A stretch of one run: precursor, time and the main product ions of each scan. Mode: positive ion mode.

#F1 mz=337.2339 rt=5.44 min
| Mass | rel_int |
| ----- | ----- |
| 337.2359 | 1000 |
| 335.2121 | 298 |
| 98.1086 | 83 |
| 189.0937 | 74 |
| 135.0786 | 70 |
| 335.1826 | 65 |
| 259.0803 | 51 |
| 116.1101 | 50 |
| 179.1050 | 46 |
| 195.1030 | 46 |

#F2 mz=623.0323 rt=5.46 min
| Mass | rel_int |
| ----- | ----- |
| 540.0062 | 1000 |
| 623.0319 | 928 |
| 477.9900 | 389 |
| 558.0161 | 333 |
| 393.9698 | 279 |
| 475.9922 | 238 |
| 455.9861 | 217 |
| 413.9770 | 183 |
| 415.9729 | 151 |
| 331.9526 | 148 |
| 541.0086 | 133 |
| 351.9587 | 106 |
| 289.9440 | 93 |
| 457.9813 | 71 |
| 329.9575 | 58 |
| 269.9378 | 48 |
| 333.9501 | 48 |
| 478.9895 | 48 |
| 290.9267 | 47 |
| 395.9640 | 45 |
| 373.9640 | 45 |
| 287.9484 | 40 |

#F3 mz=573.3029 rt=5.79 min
| Mass | rel_int |
| ----- | ----- |
| 313.2764 | 1000 |
| 155.0112 | 145 |
| 314.2744 | 114 |
| 261.0440 | 102 |
| 315.2790 | 92 |
| 426.0034 | 53 |
| 239.2379 | 45 |
| 257.2528 | 45 |
| 329.1205 | 39 |
| 313.2358 | 35 |
| 215.1867 | 34 |
| 239.1899 | 29 |
| 174.0244 | 28 |
| 242.2760 | 28 |
| 163.1356 | 28 |
| 273.2055 | 26 |
| 385.1588 | 25 |
| 149.1346 | 25 |
| 98.9860 | 24 |
| 221.1232 | 24 |
| 178.1350 | 22 |
| 317.2632 | 22 |

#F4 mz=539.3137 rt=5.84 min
| Mass | rel_int |
| ----- | ----- |
| 483.2476 | 1000 |
| 104.1070 | 434 |
| 146.9836 | 320 |
| 484.2557 | 244 |
| 337.2705 | 176 |
| 98.0584 | 94 |
| 319.1995 | 86 |
| 97.0649 | 70 |
| 469.0384 | 68 |
| 503.2915 | 67 |
| 192.1400 | 57 |
| 239.0854 | 57 |
| 485.8157 | 57 |
| 249.1803 | 55 |
| 409.2142 | 55 |
| 439.1954 | 54 |
| 502.3185 | 54 |

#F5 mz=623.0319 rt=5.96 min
| Mass | rel_int |
| ----- | ----- |
| 540.0062 | 1000 |
| 623.0320 | 807 |
| 477.9897 | 404 |
| 558.0166 | 343 |
| 475.9930 | 244 |
| 393.9702 | 226 |
| 455.9883 | 176 |
| 415.9744 | 139 |
| 413.9773 | 132 |
| 331.9526 | 131 |
| 541.0079 | 103 |
| 289.9433 | 94 |
| 457.9837 | 84 |
| 351.9605 | 81 |
| 478.9878 | 51 |
| 395.9662 | 51 |
| 329.9573 | 49 |
| 391.9753 | 48 |
| 373.9635 | 44 |
| 125.9930 | 42 |
| 353.9572 | 41 |
| 269.9369 | 41 |

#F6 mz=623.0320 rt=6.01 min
| Mass | rel_int |
| ----- | ----- |
| 540.0057 | 1000 |
| 623.0312 | 927 |
| 477.9888 | 404 |
| 558.0150 | 311 |
| 475.9934 | 224 |
| 393.9695 | 211 |
| 455.9862 | 189 |
| 413.9746 | 128 |
| 415.9709 | 117 |
| 541.0070 | 115 |
| 331.9535 | 107 |
| 351.9568 | 75 |
| 289.9430 | 72 |
| 457.9830 | 58 |
| 395.9654 | 51 |
| 353.9543 | 48 |
| 333.9501 | 46 |
| 329.9581 | 43 |
| 290.9279 | 42 |
| 291.9369 | 41 |
| 287.9475 | 39 |
| 478.9908 | 38 |

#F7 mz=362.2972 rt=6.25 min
| Mass | rel_int |
| ----- | ----- |
| 283.2651 | 1000 |
| 340.3210 | 807 |
| 102.0944 | 507 |
| 302.1961 | 468 |
| 202.1106 | 369 |
| 123.1194 | 332 |
| 341.3243 | 288 |
| 284.2659 | 251 |
| 103.0967 | 96 |
| 128.1064 | 84 |
| 166.1578 | 65 |
| 340.2850 | 64 |
| 284.1827 | 63 |
| 184.1743 | 59 |
| 95.0841 | 58 |
| 271.1405 | 52 |
| 285.2716 | 52 |
| 340.2433 | 48 |
| 99.0492 | 46 |
| 102.0628 | 45 |
| 308.1129 | 43 |
| 101.0246 | 42 |

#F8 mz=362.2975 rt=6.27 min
| Mass | rel_int |
| ----- | ----- |
| 340.3211 | 1000 |
| 102.0924 | 875 |
| 283.2605 | 751 |
| 302.1953 | 507 |
| 123.1185 | 369 |
| 341.3222 | 329 |
| 202.1072 | 235 |
| 284.2715 | 234 |
| 128.1086 | 132 |
| 124.1213 | 101 |
| 340.2730 | 95 |
| 145.0506 | 67 |
| 303.1955 | 61 |
| 103.0954 | 55 |
| 324.2032 | 55 |
| 184.1745 | 53 |
| 246.1320 | 47 |
| 109.1045 | 46 |
| 304.2012 | 45 |
| 273.2522 | 40 |
| 342.3340 | 40 |
| 101.0285 | 39 |

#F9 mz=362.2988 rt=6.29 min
| Mass | rel_int |
| ----- | ----- |
| 283.2633 | 1000 |
| 340.3206 | 989 |
| 102.0932 | 596 |
| 302.1960 | 559 |
| 123.1199 | 372 |
| 341.3210 | 284 |
| 202.1107 | 194 |
| 284.2655 | 144 |
| 303.1986 | 130 |
| 284.1823 | 106 |
| 140.1429 | 102 |
| 175.1496 | 71 |
| 128.1002 | 65 |
| 145.0517 | 65 |
| 184.1675 | 59 |
| 300.2817 | 55 |
| 324.2165 | 52 |
| 95.0867 | 50 |
| 221.2211 | 44 |
| 276.1379 | 44 |
| 203.0504 | 41 |
| 245.1456 | 41 |

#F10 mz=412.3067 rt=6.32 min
| Mass | rel_int |
| ----- | ----- |
| 202.1076 | 1000 |
| 340.3191 | 573 |
| 283.2637 | 349 |
| 123.1192 | 297 |
| 324.2164 | 142 |
| 228.1252 | 132 |
| 341.3231 | 114 |
| 203.1109 | 91 |
| 369.1864 | 75 |
| 284.2556 | 74 |
| 312.2523 | 74 |
| 341.2464 | 65 |
| 313.2734 | 57 |
| 366.3315 | 57 |
| 284.2784 | 54 |
| 341.2086 | 41 |
| 312.7530 | 40 |
| 184.1331 | 39 |
| 353.2012 | 38 |
| 338.2083 | 37 |
| 410.2678 | 36 |
| 145.0541 | 35 |

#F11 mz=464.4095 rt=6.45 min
| Mass | rel_int |
| ----- | ----- |
| 364.3197 | 1000 |
| 307.2624 | 467 |
| 365.3219 | 295 |
| 464.4082 | 237 |
| 102.0937 | 235 |
| 308.2673 | 139 |
| 324.2858 | 104 |
| 325.2953 | 47 |
| 109.1028 | 40 |
| 263.2372 | 34 |
| 95.0882 | 34 |
| 151.1469 | 30 |
| 184.1708 | 30 |
| 366.3181 | 27 |
| 123.1113 | 23 |
| 390.3479 | 22 |
| 175.1514 | 21 |

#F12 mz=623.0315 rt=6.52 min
| Mass | rel_int |
| ----- | ----- |
| 623.0316 | 1000 |
| 540.0051 | 974 |
| 558.0162 | 379 |
| 477.9886 | 355 |
| 475.9929 | 246 |
| 393.9700 | 211 |
| 455.9862 | 198 |
| 413.9752 | 140 |
| 415.9725 | 137 |
| 541.0073 | 129 |
| 331.9526 | 94 |
| 351.9587 | 87 |
| 289.9426 | 63 |
| 478.9882 | 54 |
| 559.0158 | 52 |
| 457.9838 | 51 |
| 287.9458 | 48 |
| 290.9284 | 47 |
| 373.9627 | 46 |
| 269.9345 | 44 |
| 353.9574 | 43 |
| 395.9649 | 41 |

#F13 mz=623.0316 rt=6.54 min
| Mass | rel_int |
| ----- | ----- |
| 540.0058 | 1000 |
| 623.0325 | 905 |
| 477.9899 | 381 |
| 558.0172 | 364 |
| 393.9691 | 229 |
| 475.9940 | 218 |
| 455.9875 | 147 |
| 413.9764 | 145 |
| 415.9719 | 138 |
| 541.0096 | 130 |
| 331.9519 | 114 |
| 351.9587 | 102 |
| 289.9427 | 84 |
| 457.9838 | 58 |
| 353.9549 | 53 |
| 287.9471 | 52 |
| 333.9484 | 43 |
| 247.9320 | 43 |
| 373.9646 | 41 |
| 395.9651 | 39 |
| 290.9273 | 39 |
| 329.9551 | 37 |

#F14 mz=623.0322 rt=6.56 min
| Mass | rel_int |
| ----- | ----- |
| 623.0318 | 1000 |
| 540.0046 | 990 |
| 477.9876 | 382 |
| 558.0147 | 334 |
| 455.9868 | 191 |
| 393.9698 | 180 |
| 475.9923 | 179 |
| 413.9762 | 123 |
| 415.9730 | 118 |
| 541.0068 | 115 |
| 331.9536 | 103 |
| 351.9586 | 76 |
| 353.9535 | 54 |
| 373.9653 | 51 |
| 289.9428 | 48 |
| 269.9352 | 46 |
| 333.9488 | 45 |
| 290.9264 | 44 |
| 457.9847 | 43 |
| 329.9585 | 40 |
| 478.9861 | 40 |
| 291.9377 | 38 |

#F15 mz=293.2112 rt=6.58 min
| Mass | rel_int |
| ----- | ----- |
| 151.1136 | 1000 |
| 95.0520 | 237 |
| 152.1169 | 119 |
| 177.1283 | 97 |
| 202.1081 | 92 |
| 117.0722 | 77 |
| 119.0894 | 72 |
| 107.0893 | 68 |
| 149.0987 | 55 |
| 145.1100 | 52 |
| 165.1280 | 47 |
| 149.1383 | 44 |
| 191.1422 | 42 |
| 105.0765 | 40 |
| 95.0866 | 34 |
| 97.0579 | 33 |
| 139.1113 | 33 |
| 133.0997 | 32 |
| 159.1103 | 31 |
| 291.2895 | 30 |
| 184.1749 | 28 |
| 123.0850 | 27 |

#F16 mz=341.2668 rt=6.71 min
| Mass | rel_int |
| ----- | ----- |
| 283.2623 | 1000 |
| 341.2639 | 618 |
| 156.1688 | 82 |
| 282.3233 | 71 |
| 284.2655 | 64 |
| 285.2678 | 61 |
| 295.2959 | 52 |
| 282.2589 | 49 |
| 128.9419 | 48 |
| 225.1123 | 48 |
| 231.1338 | 47 |
| 258.1799 | 46 |
| 123.1152 | 45 |
| 145.0561 | 44 |
| 184.1348 | 44 |
| 186.9472 | 44 |
| 230.9946 | 43 |

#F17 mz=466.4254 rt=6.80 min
| Mass | rel_int |
| ----- | ----- |
| 366.3352 | 1000 |
| 309.2791 | 627 |
| 367.3390 | 224 |
| 466.4271 | 178 |
| 102.0925 | 148 |
| 326.3036 | 136 |
| 310.2826 | 120 |
| 327.3079 | 56 |
| 265.2479 | 33 |
| 223.1341 | 29 |
| 111.1222 | 26 |
| 311.2885 | 26 |
| 392.3508 | 26 |
| 128.1098 | 23 |
| 343.2163 | 23 |

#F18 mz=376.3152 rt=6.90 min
| Mass | rel_int |
| ----- | ----- |
| 368.3492 | 1000 |
| 311.2945 | 936 |
| 302.1979 | 615 |
| 102.0935 | 589 |
| 376.3202 | 503 |
| 123.1198 | 390 |
| 369.3564 | 277 |
| 202.1069 | 242 |
| 312.2966 | 175 |
| 284.1927 | 122 |
| 374.3003 | 100 |
| 303.2007 | 82 |
| 258.1658 | 73 |
| 145.0522 | 72 |
| 128.1058 | 56 |
| 103.0963 | 55 |
| 121.1040 | 52 |
| 328.3306 | 51 |
| 239.2380 | 47 |
| 311.2321 | 44 |
| 283.2643 | 39 |
| 203.1138 | 38 |

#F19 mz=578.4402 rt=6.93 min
| Mass | rel_int |
| ----- | ----- |
| 364.3195 | 1000 |
| 365.3227 | 178 |
| 307.2616 | 167 |
| 578.4407 | 98 |
| 102.0915 | 89 |
| 123.1163 | 56 |
| 390.3376 | 43 |
| 324.2945 | 42 |
| 308.2585 | 37 |
| 115.0410 | 36 |
| 366.3238 | 24 |

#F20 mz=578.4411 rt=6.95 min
| Mass | rel_int |
| ----- | ----- |
| 364.3209 | 1000 |
| 307.2626 | 245 |
| 365.3245 | 235 |
| 102.0935 | 118 |
| 123.1185 | 102 |
| 578.4402 | 83 |
| 308.2652 | 54 |
| 390.3380 | 50 |
| 115.0407 | 33 |
| 576.4176 | 33 |
| 575.4105 | 26 |
| 324.2881 | 22 |
| 391.3392 | 21 |
| 95.0880 | 21 |

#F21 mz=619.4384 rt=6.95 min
| Mass | rel_int |
| ----- | ----- |
| 619.4383 | 1000 |
| 540.0061 | 852 |
| 477.9890 | 308 |
| 558.0172 | 297 |
| 393.9690 | 181 |
| 455.9874 | 173 |
| 475.9911 | 172 |
| 413.9762 | 116 |
| 415.9721 | 109 |
| 351.9593 | 83 |
| 331.9527 | 79 |
| 541.0103 | 77 |
| 457.9821 | 51 |
| 287.9450 | 45 |
| 269.9366 | 37 |
| 395.9689 | 34 |
| 289.9435 | 32 |
| 373.9664 | 32 |
| 333.9484 | 30 |
| 329.9571 | 30 |
| 416.9565 | 29 |
| 204.9735 | 28 |

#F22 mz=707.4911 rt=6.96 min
| Mass | rel_int |
| ----- | ----- |
| 707.4937 | 1000 |
| 221.1740 | 132 |
| 188.1099 | 85 |
| 166.1603 | 74 |
| 119.0898 | 65 |
| 337.2155 | 59 |
| 204.1005 | 55 |
| 352.9610 | 55 |
| 673.4413 | 50 |
| 233.0789 | 49 |
| 556.4472 | 49 |
| 622.0247 | 49 |
| 338.2245 | 48 |

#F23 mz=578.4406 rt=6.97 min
| Mass | rel_int |
| ----- | ----- |
| 364.3206 | 1000 |
| 575.4141 | 830 |
| 576.4171 | 576 |
| 307.2605 | 272 |
| 365.3245 | 272 |
| 123.1162 | 92 |
| 578.4370 | 87 |
| 102.0920 | 84 |
| 390.3364 | 54 |
| 115.0401 | 42 |
| 519.2578 | 39 |
| 308.2627 | 33 |
| 366.3301 | 32 |
| 324.2922 | 26 |
| 124.1230 | 24 |

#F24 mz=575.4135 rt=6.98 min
| Mass | rel_int |
| ----- | ----- |
| 575.4126 | 1000 |
| 364.3201 | 162 |
| 307.2626 | 31 |
| 519.2582 | 30 |
| 123.1180 | 29 |
| 365.3277 | 25 |
| 390.3351 | 14 |
| 102.0919 | 9 |
| 109.1061 | 7 |
| 107.0865 | 7 |
| 520.2614 | 6 |
| 298.3462 | 6 |

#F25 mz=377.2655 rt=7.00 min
| Mass | rel_int |
| ----- | ----- |
| 311.2939 | 1000 |
| 377.2641 | 926 |
| 368.3504 | 767 |
| 102.0926 | 716 |
| 123.1198 | 325 |
| 302.2003 | 279 |
| 145.0502 | 238 |
| 369.3521 | 216 |
| 312.2921 | 112 |
| 185.1738 | 85 |
| 237.0686 | 85 |
| 202.1109 | 81 |
| 128.1068 | 75 |
| 124.1267 | 74 |
| 121.0979 | 73 |
| 109.1030 | 68 |
| 115.9669 | 64 |
| 303.2057 | 61 |
| 313.2980 | 61 |
| 375.1787 | 60 |
| 176.0898 | 57 |
| 338.2061 | 54 |

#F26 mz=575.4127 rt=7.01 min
| Mass | rel_int |
| ----- | ----- |
| 575.4127 | 1000 |
| 364.3168 | 215 |
| 519.2518 | 93 |
| 123.1156 | 42 |
| 102.0960 | 35 |
| 520.2521 | 33 |
| 307.2628 | 29 |
| 128.1098 | 28 |
| 307.1073 | 26 |
| 401.3207 | 26 |
| 101.0739 | 23 |
| 134.1013 | 23 |
| 377.2704 | 23 |
| 107.0905 | 23 |
| 154.1032 | 23 |
| 234.1906 | 22 |
| 242.1431 | 22 |
| 167.1079 | 21 |
| 151.0746 | 20 |
| 326.3938 | 20 |
| 361.0567 | 20 |
| 426.2237 | 20 |

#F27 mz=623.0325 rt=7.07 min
| Mass | rel_int |
| ----- | ----- |
| 623.0325 | 1000 |
| 540.0060 | 943 |
| 477.9882 | 397 |
| 558.0173 | 289 |
| 475.9921 | 231 |
| 455.9857 | 175 |
| 393.9685 | 173 |
| 413.9758 | 140 |
| 415.9721 | 139 |
| 541.0086 | 116 |
| 331.9519 | 93 |
| 351.9584 | 70 |
| 457.9824 | 69 |
| 289.9427 | 57 |
| 478.9811 | 51 |
| 353.9514 | 49 |
| 329.9575 | 49 |
| 290.9271 | 42 |
| 287.9485 | 40 |
| 291.9372 | 40 |
| 333.9500 | 39 |
| 559.0204 | 37 |

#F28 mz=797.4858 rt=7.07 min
| Mass | rel_int |
| ----- | ----- |
| 519.2613 | 1000 |
| 520.2640 | 311 |
| 497.2795 | 106 |
| 521.2674 | 49 |
| 498.2799 | 29 |

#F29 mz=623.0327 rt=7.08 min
| Mass | rel_int |
| ----- | ----- |
| 540.0074 | 1000 |
| 623.0337 | 895 |
| 477.9896 | 387 |
| 558.0182 | 324 |
| 475.9929 | 234 |
| 393.9717 | 217 |
| 455.9886 | 215 |
| 413.9766 | 158 |
| 415.9745 | 143 |
| 541.0108 | 127 |
| 331.9538 | 105 |
| 289.9445 | 82 |
| 351.9601 | 78 |
| 457.9827 | 68 |
| 353.9545 | 57 |
| 269.9362 | 53 |
| 478.9929 | 48 |
| 290.9278 | 44 |
| 559.0222 | 44 |
| 287.9488 | 43 |
| 291.9399 | 43 |
| 395.9681 | 42 |

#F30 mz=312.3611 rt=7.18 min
| Mass | rel_int |
| ----- | ----- |
| 312.3597 | 1000 |
| 254.2831 | 129 |
| 310.3356 | 109 |
| 253.0986 | 95 |
| 269.1288 | 79 |
| 170.1037 | 73 |
| 97.0129 | 72 |
| 117.0717 | 72 |
| 268.2623 | 72 |
| 227.1281 | 67 |
| 139.1147 | 66 |
| 303.1817 | 63 |
| 223.1718 | 62 |
| 193.1064 | 61 |
| 271.1007 | 60 |
| 156.1335 | 56 |
| 296.2022 | 55 |

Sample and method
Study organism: Trachymyrmex septentrionalis
Mass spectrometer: maXis
Run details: extract: dichloromethane:methanol 2:1; method: C18 reversed phase, ESI positive, maXis Q-TOF; material: corn flour
Data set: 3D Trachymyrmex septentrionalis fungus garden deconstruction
